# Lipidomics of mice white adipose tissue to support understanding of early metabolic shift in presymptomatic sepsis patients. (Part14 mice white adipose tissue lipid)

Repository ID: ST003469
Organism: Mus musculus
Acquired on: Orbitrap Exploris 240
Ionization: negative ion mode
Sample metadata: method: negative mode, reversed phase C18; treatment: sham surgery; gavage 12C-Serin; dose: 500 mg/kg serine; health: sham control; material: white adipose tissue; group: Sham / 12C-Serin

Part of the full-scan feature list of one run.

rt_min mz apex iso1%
2.53 404.055 7.0e4 -
2.53 555.988 6.7e4 48
2.54 346.018 7.7e4 -
2.54 259.816 6.2e4 -
2.55 419.180 1.3e5 38
2.55 494.244 6.7e4 -
2.56 234.761 1.8e5 -
2.56 230.766 1.4e5 -
2.57 236.759 7.1e4 -
2.60 256.955 4.6e5 -
2.62 607.059 2.5e5 52
2.62 625.984 1.6e5 40
2.62 615.955 1.5e5 41
2.65 468.150 2.4e5 28
2.65 299.002 1.8e5 9
2.65 547.092 8.8e4 -
2.66 504.129 1.7e5 32
2.66 428.074 1.2e5 18
2.66 566.017 6.9e4 39
2.66 508.121 6.8e4 -
2.67 271.921 6.5e4 -
2.69 466.090 2.3e5 25
2.69 476.119 7.8e4 -
2.69 470.084 7.2e4 -
2.70 671.099 7.5e4 61
2.70 252.997 7.0e4 -
2.72 229.874 1.7e5 -
2.72 263.889 1.0e5 -
2.74 228.960 8.8e4 -
2.76 205.840 4.8e5 -
2.76 339.916 5.8e4 -
2.77 221.842 4.5e5 -
2.77 305.936 9.4e4 -
2.78 223.839 8.7e4 -
2.78 201.802 6.5e4 -
2.80 261.892 1.5e5 -
2.80 265.850 5.8e4 -
2.81 341.049 2.6e5 -
2.82 232.764 2.3e5 -
2.82 670.028 1.7e5 45
2.82 255.822 1.5e5 -
2.82 651.104 1.3e5 -
2.82 419.180 9.9e4 29
2.82 661.997 7.9e4 38
2.82 231.871 7.3e4 -
2.82 680.057 7.3e4 66
2.82 660.000 6.8e4 55
2.83 303.939 1.4e5 -
2.83 254.957 8.1e4 -
2.86 204.974 1.5e5 -
2.87 502.137 1.4e5 -
2.87 416.074 8.1e4 -
2.89 257.819 1.5e5 -
2.90 313.968 9.4e4 -
2.91 619.787 6.3e4 -
2.92 768.129 1.4e5 -
2.92 779.029 1.1e5 -
2.93 759.023 4.0e5 60
2.93 769.128 3.6e5 -
2.93 203.074 3.1e5 -
2.93 502.859 1.7e5 -
2.93 570.846 1.5e5 -
2.93 255.770 1.5e5 -
2.93 253.773 1.3e5 -
2.93 418.894 1.1e5 -
2.93 763.035 9.1e4 -
2.93 518.832 9.0e4 -
2.93 524.850 7.1e4 -
2.93 550.798 7.1e4 -
2.94 743.053 3.9e5 -
2.94 699.124 3.1e5 44
2.94 758.025 3.0e5 -
2.94 741.135 2.7e5 63
2.94 752.081 2.7e5 62
2.94 697.127 2.6e5 66
2.94 822.063 2.5e5 61
2.94 1271.229 1.7e5 -
2.94 767.154 1.5e5 -
2.94 310.858 1.3e5 -
2.94 699.049 1.2e5 -
2.94 224.028 1.2e5 -
2.94 227.495 1.0e5 -
2.94 755.038 9.3e4 -
2.95 804.059 3.6e5 70
2.95 767.054 2.7e5 61
2.95 240.059 2.7e5 -
2.95 775.105 2.5e5 -
2.95 812.034 2.5e5 69
2.95 635.150 1.9e5 -
2.95 709.078 1.9e5 -
2.95 771.129 1.8e5 -
2.95 788.055 1.8e5 -
2.95 771.066 1.7e5 -
2.95 1307.204 1.5e5 -
2.95 1270.226 1.3e5 -
2.95 672.149 1.2e5 -
2.95 836.076 1.2e5 -
2.95 257.768 1.2e5 -
2.95 225.025 8.7e4 -
2.96 793.110 3.4e5 61
